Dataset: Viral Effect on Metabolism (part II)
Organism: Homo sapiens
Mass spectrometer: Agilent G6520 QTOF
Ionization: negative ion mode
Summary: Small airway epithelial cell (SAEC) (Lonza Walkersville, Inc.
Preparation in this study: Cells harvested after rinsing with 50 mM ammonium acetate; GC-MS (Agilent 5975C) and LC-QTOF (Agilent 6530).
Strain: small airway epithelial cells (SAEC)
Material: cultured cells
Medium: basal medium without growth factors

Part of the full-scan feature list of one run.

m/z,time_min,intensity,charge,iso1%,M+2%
623.319,5.17,2.0e3,1,41,-
318.092,5.17,1.6e3,1,32,-
307.016,5.17,1.0e3,-,-,-
116.999,5.17,1.0e3,-,-,-
530.965,5.17,9.8e2,-,-,-
248.049,5.18,1.7e3,-,-,-
293.097,5.18,1.2e3,-,-,-
1123.675,5.18,1.1e3,1,59,50
429.163,5.20,2.0e3,-,-,-
192.070,5.20,1.2e3,-,-,-
304.064,5.20,9.9e2,-,-,-
265.046,5.20,9.9e2,-,-,-
347.009,5.20,9.8e2,-,-,-
430.173,5.20,9.8e2,-,-,-
433.147,5.20,9.6e2,-,-,-
341.031,5.20,9.1e2,-,-,-
840.574,5.22,1.8e3,1,64,-
150.041,5.22,1.8e3,-,-,-
842.590,5.22,1.7e3,1,56,-
354.855,5.22,9.7e2,-,-,-
142.066,5.23,1.3e3,-,-,-
183.011,5.23,9.0e2,-,-,-
583.344,5.25,1.0e3,-,-,-
174.958,5.25,1.0e3,-,-,-
1167.700,5.27,2.0e3,1,64,59
360.115,5.27,1.7e3,-,-,-
344.982,5.27,1.5e3,-,-,-
838.559,5.27,1.5e3,1,57,-
347.008,5.27,1.0e3,-,-,-
125.007,5.27,9.1e2,-,-,-
836.538,5.28,1.5e3,1,53,-
343.107,5.28,1.3e3,-,-,-
366.054,5.28,9.9e2,-,-,-
595.287,5.28,8.8e2,-,-,-
414.252,5.30,9.6e2,-,-,-
834.526,5.32,1.2e3,-,-,-
432.265,5.32,1.1e3,-,-,-
234.047,5.33,1.3e3,-,-,-
433.293,5.35,1.3e3,-,-,-
416.267,5.35,9.9e2,-,-,-
374.123,5.35,9.5e2,-,-,-
261.057,5.37,1.6e3,-,-,-
188.037,5.37,1.1e3,-,-,-
571.285,5.38,1.7e3,-,-,-
275.105,5.40,1.7e3,-,-,-
344.980,5.40,1.3e3,-,-,-
205.055,5.40,1.2e3,-,-,-
327.014,5.40,1.1e3,-,-,-
824.484,5.40,1.1e3,-,-,-
808.509,5.43,2.4e3,1,68,-
194.939,5.43,1.4e3,-,-,-
174.954,5.43,1.1e3,-,-,-
258.921,5.43,1.0e3,-,-,-
257.047,5.45,1.2e3,-,-,-
134.973,5.45,8.8e2,-,-,-
262.073,5.47,1.2e3,-,-,-
826.497,5.47,9.8e2,1,50,-
208.936,5.47,9.7e2,-,-,-
220.063,5.48,1.1e3,-,-,-
165.021,5.48,9.1e2,-,-,-
746.528,5.50,2.0e3,-,-,-
447.273,5.50,9.9e2,-,-,-
225.080,5.52,2.4e3,-,-,-
372.106,5.52,1.3e3,-,-,-
202.052,5.52,1.2e3,-,-,-
607.380,5.52,1.0e3,-,-,-
287.100,5.52,9.2e2,-,-,-
232.923,5.53,1.2e3,-,-,-
881.024,5.55,1.5e3,-,-,-
265.024,5.55,1.0e3,-,-,-
127.000,5.55,9.4e2,-,-,-
569.270,5.57,9.7e2,-,-,-
747.535,5.57,9.1e2,-,-,-
137.025,5.58,1.0e3,-,-,-
265.028,5.58,1.0e3,-,-,-
798.469,5.58,9.4e2,1,64,-
1041.040,5.60,2.3e3,1,24,-
1177.239,5.60,1.8e3,1,30,-
365.263,5.60,1.6e3,1,23,-
311.167,5.60,1.6e3,-,-,-
352.041,5.60,1.6e3,-,-,-
956.973,5.60,1.2e3,-,-,-
183.006,5.60,1.2e3,-,-,-
706.993,5.60,1.2e3,-,-,-
867.003,5.60,1.2e3,-,-,-
882.998,5.60,1.1e3,-,-,-
691.975,5.60,9.8e2,-,-,-
289.073,5.60,9.7e2,-,-,-
337.235,5.62,2.3e3,-,-,-
325.184,5.62,1.6e3,-,-,-
305.026,5.62,1.0e3,-,-,-
301.068,5.63,1.1e3,-,-,-
763.525,5.63,1.0e3,-,-,-
372.108,5.65,1.6e3,-,-,-
366.052,5.65,1.2e3,-,-,-
780.476,5.67,1.2e3,1,69,-
204.911,5.67,1.2e3,-,-,-
194.057,5.67,1.1e3,-,-,-
718.501,5.68,1.7e3,1,60,-
301.072,5.68,1.1e3,-,-,-
